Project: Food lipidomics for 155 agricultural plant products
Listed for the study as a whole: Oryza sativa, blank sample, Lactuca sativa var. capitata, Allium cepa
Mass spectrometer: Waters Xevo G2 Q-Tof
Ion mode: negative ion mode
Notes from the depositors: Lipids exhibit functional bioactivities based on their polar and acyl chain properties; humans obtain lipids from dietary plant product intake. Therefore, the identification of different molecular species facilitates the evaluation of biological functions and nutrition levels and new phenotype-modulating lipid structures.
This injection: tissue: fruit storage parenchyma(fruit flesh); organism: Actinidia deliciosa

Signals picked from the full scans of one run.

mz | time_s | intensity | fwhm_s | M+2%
113.037 | 446 | 1.8e2 | 1 | -
115.005 | 446 | 2.0e2 | 1 | -
694.460 | 446 | 1.8e2 | 3 | -
139.053 | 446 | 9.5e1 | 1 | -
219.847 | 447 | 3.3e2 | 4 | -
136.057 | 447 | 9.6e1 | 2 | -
693.449 | 447 | 4.3e2 | 1 | -
137.040 | 447 | 1.5e2 | 1 | -
123.058 | 447 | 3.9e2 | 2 | -
133.037 | 447 | 1.5e2 | 2 | -
187.937 | 447 | 1.9e2 | 3 | -
121.043 | 447 | 1.6e2 | 3 | -
670.437 | 447 | 1.6e2 | 2 | -
142.883 | 448 | 3.6e2 | 1 | -
187.942 | 448 | 3.4e2 | 2 | -
691.441 | 448 | 2.0e2 | 1 | -
128.037 | 448 | 1.2e2 | 1 | -
197.806 | 448 | 4.4e2 | 2 | -
171.063 | 448 | 1.1e2 | 2 | -
124.054 | 448 | 2.6e2 | 2 | -
185.048 | 448 | 1.2e2 | 1 | -
909.681 | 449 | 5.0e2 | 2 | 96
133.012 | 449 | 4.3e2 | 3 | -
144.885 | 449 | 4.0e2 | 1 | -
937.694 | 449 | 2.1e2 | 2 | -
213.003 | 449 | 1.5e2 | 2 | -
163.053 | 449 | 1.1e2 | 2 | -
201.959 | 449 | 9.7e1 | 2 | -
157.929 | 449 | 2.1e2 | 2 | -
671.458 | 449 | 4.6e2 | 2 | -
673.464 | 449 | 2.0e2 | 3 | -
180.845 | 450 | 3.7e2 | 2 | -
130.041 | 450 | 1.8e2 | 4 | -
693.467 | 450 | 1.6e2 | 1 | -
137.010 | 450 | 1.2e2 | 1 | -
697.480 | 450 | 5.2e2 | 2 | -
299.202 | 450 | 4.6e2 | 4 | -
115.001 | 450 | 1.1e2 | 2 | -
133.015 | 450 | 3.9e2 | 4 | -
136.051 | 450 | 2.8e2 | 2 | -
199.809 | 451 | 2.7e2 | 2 | -
107.028 | 451 | 2.2e2 | 3 | -
699.490 | 451 | 1.5e2 | 2 | -
694.464 | 451 | 1.2e2 | 2 | -
221.840 | 451 | 1.8e2 | 1 | -
699.500 | 451 | 2.8e2 | 1 | -
669.454 | 452 | 4.2e2 | 2 | -
288.758 | 452 | 1.2e2 | 3 | -
197.806 | 452 | 3.9e2 | 2 | -
195.811 | 452 | 3.0e2 | 3 | -
137.013 | 452 | 1.1e2 | 2 | -
159.974 | 453 | 1.6e2 | 2 | -
195.072 | 453 | 1.6e2 | 2 | -
671.462 | 453 | 4.0e2 | 2 | -
107.022 | 453 | 1.2e2 | 3 | -
697.489 | 453 | 3.2e2 | 2 | -
734.449 | 453 | 2.2e2 | 2 | -
121.038 | 453 | 1.6e2 | 2 | -
195.808 | 453 | 3.4e2 | 1 | -
700.504 | 453 | 2.9e2 | 2 | -
695.466 | 454 | 4.5e2 | 6 | -
144.882 | 454 | 4.1e2 | 5 | -
669.454 | 454 | 3.0e2 | 1 | -
130.046 | 455 | 1.7e2 | 3 | -
197.807 | 455 | 3.1e2 | 2 | -
322.719 | 455 | 2.6e2 | 3 | -
1094.946 | 455 | 1.9e2 | 3 | -
142.886 | 455 | 1.7e2 | 2 | -
324.711 | 455 | 2.3e2 | 2 | -
116.928 | 455 | 9.3e1 | 2 | -
195.813 | 455 | 4.4e2 | 2 | -
197.810 | 455 | 3.1e2 | 3 | -
157.928 | 456 | 2.1e2 | 2 | -
145.053 | 456 | 2.1e2 | 1 | -
669.433 | 456 | 1.6e2 | 1 | -
485.277 | 456 | 2.5e2 | 1 | -
160.842 | 456 | 2.1e2 | 2 | -
115.005 | 456 | 2.0e2 | 4 | -
159.975 | 456 | 2.1e2 | 3 | -
134.891 | 456 | 4.2e2 | 1 | -
148.050 | 456 | 3.5e2 | 2 | -
432.634 | 457 | 1.1e2 | 2 | -
669.455 | 457 | 1.9e2 | 2 | -
485.290 | 457 | 1.8e2 | 1 | -
756.425 | 457 | 1.4e2 | 1 | -
146.968 | 457 | 3.2e2 | 2 | -
123.056 | 457 | 3.1e2 | 2 | -
199.804 | 457 | 1.6e2 | 2 | -
293.175 | 457 | 1.6e2 | 2 | -
142.875 | 458 | 1.5e2 | 1 | -
187.945 | 458 | 4.1e2 | 1 | -
162.892 | 458 | 2.0e2 | 3 | -
696.474 | 458 | 2.4e2 | 3 | -
887.684 | 458 | 2.1e2 | 2 | -
673.487 | 458 | 2.0e2 | 2 | -
127.049 | 458 | 1.4e2 | 2 | -
219.847 | 459 | 4.7e2 | 2 | -
697.476 | 459 | 3.6e2 | 2 | -
204.940 | 459 | 1.6e2 | 2 | -
197.806 | 459 | 3.2e2 | 2 | -
